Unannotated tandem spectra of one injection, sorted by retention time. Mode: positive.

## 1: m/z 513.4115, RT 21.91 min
513.412:100

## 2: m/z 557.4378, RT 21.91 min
226.952:4 557.438:100

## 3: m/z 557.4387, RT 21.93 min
226.951:4 557.437:100

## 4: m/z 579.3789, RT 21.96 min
579.378:100

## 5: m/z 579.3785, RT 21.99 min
579.379:100

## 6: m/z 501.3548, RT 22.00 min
90.977:9 158.964:8 226.952:18 501.355:100

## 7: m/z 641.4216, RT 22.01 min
639.401:2 641.422:100

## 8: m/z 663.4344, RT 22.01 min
226.952:2 457.362:5 458.364:2 593.335:1 631.412:1 661.455:1 663.435:100

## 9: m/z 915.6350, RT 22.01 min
226.951:4 915.635:100

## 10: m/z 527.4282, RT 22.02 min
457.361:19 458.367:7 525.376:8 527.428:100

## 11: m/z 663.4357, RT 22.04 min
661.416:2 661.924:1 663.435:100

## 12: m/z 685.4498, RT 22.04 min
619.406:2 683.429:2 685.447:100

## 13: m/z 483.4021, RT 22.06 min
481.350:7 483.401:100

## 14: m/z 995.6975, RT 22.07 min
90.977:3 226.951:4 993.682:33 995.697:100

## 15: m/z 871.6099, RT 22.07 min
90.977:6 226.951:14 871.610:100

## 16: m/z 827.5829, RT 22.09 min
90.977:4 226.952:8 827.583:100

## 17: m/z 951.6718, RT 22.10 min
226.952:6 324.159:4 949.655:34 951.671:100

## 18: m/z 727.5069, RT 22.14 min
707.461:3 725.449:17 725.492:4 725.953:13 727.506:100

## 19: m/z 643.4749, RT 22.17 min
371.290:3 640.918:10 641.421:16 641.924:13 643.474:100

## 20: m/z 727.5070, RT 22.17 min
725.448:6 725.951:8 727.505:100

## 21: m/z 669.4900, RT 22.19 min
226.952:3 669.491:100

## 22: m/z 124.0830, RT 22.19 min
62.929:2 64.927:3 77.038:1 79.054:2 82.065:2 83.060:5 106.065:3 107.073:2 122.096:28 124.087:100

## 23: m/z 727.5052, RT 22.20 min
226.951:2 725.503:4 725.957:3 727.507:100

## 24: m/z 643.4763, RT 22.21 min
371.291:2 640.918:9 641.421:13 641.923:7 643.476:100

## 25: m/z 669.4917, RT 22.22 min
226.951:6 667.490:6 669.490:100

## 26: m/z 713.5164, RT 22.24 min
712.466:3 713.517:100

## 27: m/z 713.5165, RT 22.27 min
90.976:2 226.951:3 713.517:100

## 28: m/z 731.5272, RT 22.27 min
226.952:3 256.960:2 698.457:3 698.958:3 728.967:6 729.010:2 729.474:12 729.978:9 731.527:100

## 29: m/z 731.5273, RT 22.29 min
90.976:1 226.951:1 698.453:1 728.968:3 729.011:1 729.474:4 729.977:3 731.527:100

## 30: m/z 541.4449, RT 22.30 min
541.443:100

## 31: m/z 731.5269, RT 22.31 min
226.951:1 256.962:1 728.967:2 729.472:3 729.974:2 731.527:100

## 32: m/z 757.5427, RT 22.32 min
226.951:2 722.017:1 757.543:100

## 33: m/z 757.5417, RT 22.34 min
226.951:3 757.543:100

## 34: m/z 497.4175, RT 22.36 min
90.977:12 158.964:14 226.951:40 497.418:100

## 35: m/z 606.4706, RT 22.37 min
265.962:3 348.252:4 606.470:100

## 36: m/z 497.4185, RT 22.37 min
90.977:6 158.964:7 226.952:21 497.418:100

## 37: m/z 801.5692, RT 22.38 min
90.977:2 226.952:3 256.963:1 801.569:100

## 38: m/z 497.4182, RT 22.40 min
90.977:3 158.965:3 226.952:10 497.418:100

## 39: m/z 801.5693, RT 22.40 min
90.977:1 226.952:2 463.251:1 801.570:100

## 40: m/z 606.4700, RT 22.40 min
226.952:6 265.963:6 348.250:5 606.471:100

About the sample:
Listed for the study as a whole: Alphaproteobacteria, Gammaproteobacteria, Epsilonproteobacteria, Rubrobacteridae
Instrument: maXis
Extract: acetone extract of biomass
Material: bacterial cells
Method: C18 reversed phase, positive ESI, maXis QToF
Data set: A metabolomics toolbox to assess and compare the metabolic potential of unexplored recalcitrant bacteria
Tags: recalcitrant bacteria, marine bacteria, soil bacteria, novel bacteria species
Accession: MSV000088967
